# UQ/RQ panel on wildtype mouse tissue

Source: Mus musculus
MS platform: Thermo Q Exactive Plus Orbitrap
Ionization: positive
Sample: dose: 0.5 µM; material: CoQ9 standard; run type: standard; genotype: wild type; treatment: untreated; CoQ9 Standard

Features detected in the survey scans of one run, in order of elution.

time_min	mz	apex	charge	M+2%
9.74	937.753	1.8e4	-	-
9.74	871.753	2.2e4	-	-
9.75	810.599	2.7e4	-	-
9.75	784.584	1.9e4	1	-
9.75	944.483	3.2e4	1	-
9.76	815.709	3.2e4	-	-
9.76	605.549	2.4e4	-	-
9.77	758.572	3.7e4	1	-
9.77	782.561	1.6e4	-	-
9.77	943.488	1.9e4	-	-
9.77	816.705	2.2e4	-	-
9.79	837.543	2.7e4	1	22
9.82	909.539	1.9e4	-	-
9.86	941.485	3.0e4	1	-
9.96	812.526	2.3e4	-	-
10.02	624.856	1.7e4	-	-
10.02	931.528	1.7e4	-	-
10.03	911.558	1.7e4	1	-
10.16	812.547	2.1e4	-	-
10.16	812.525	2.0e4	-	-
10.23	812.524	2.3e4	-	-
10.25	757.471	3.5e4	-	-
10.25	855.743	2.8e4	-	-
10.25	857.760	2.6e4	1	-
10.25	881.760	2.5e4	-	-
10.25	752.520	1.6e4	-	-
10.25	699.408	1.6e4	-	-
10.26	906.603	1.7e4	1	-
10.27	702.413	1.8e4	-	-
10.29	648.464	2.9e4	-	-
10.36	812.525	2.1e4	-	-
10.38	685.388	1.7e4	-	-
10.39	812.548	2.1e4	-	-
10.48	812.548	2.2e4	-	-
10.48	685.390	2.0e4	-	-
10.48	787.594	2.2e4	-	-
10.49	812.525	2.1e4	-	-
10.49	641.367	2.4e4	-	-
10.51	812.546	2.0e4	-	-
10.55	812.547	1.7e4	-	-
10.57	680.482	2.2e4	1	-
10.58	601.524	2.3e4	1	-
10.67	702.414	1.8e4	-	-
10.68	812.525	2.2e4	-	-
10.79	669.420	2.9e4	-	-
10.79	713.447	2.3e4	1	-
10.79	829.726	2.0e4	-	-
10.79	625.394	3.4e4	1	-
10.79	773.444	2.7e4	-	-
10.79	812.547	2.1e4	-	-
10.80	686.393	1.6e4	-	-
10.81	812.522	2.0e4	-	-
10.81	702.414	2.0e4	1	-
10.84	812.546	1.8e4	-	-
10.87	601.524	2.2e4	1	-
10.91	702.413	2.4e4	1	-
10.91	812.524	1.8e4	-	-
11.02	601.524	2.2e4	1	-
11.06	685.391	3.0e4	-	-
11.06	729.418	2.5e4	-	-
11.06	773.447	2.0e4	-	-
11.06	669.420	1.7e4	1	-
11.08	625.393	2.4e4	-	-
11.10	812.547	1.7e4	1	-
11.11	812.524	2.0e4	-	-
11.15	648.464	3.6e4	1	-
11.27	773.446	3.7e4	-	-
11.27	713.447	3.4e4	-	-
11.27	817.474	2.9e4	-	-
11.27	757.468	2.4e4	-	-
11.27	604.535	2.0e4	-	-
11.27	621.431	1.8e4	-	-
11.27	829.724	1.7e4	1	-
11.28	787.594	2.1e4	-	-
11.33	812.545	1.8e4	-	-
11.47	702.414	2.8e4	-	-
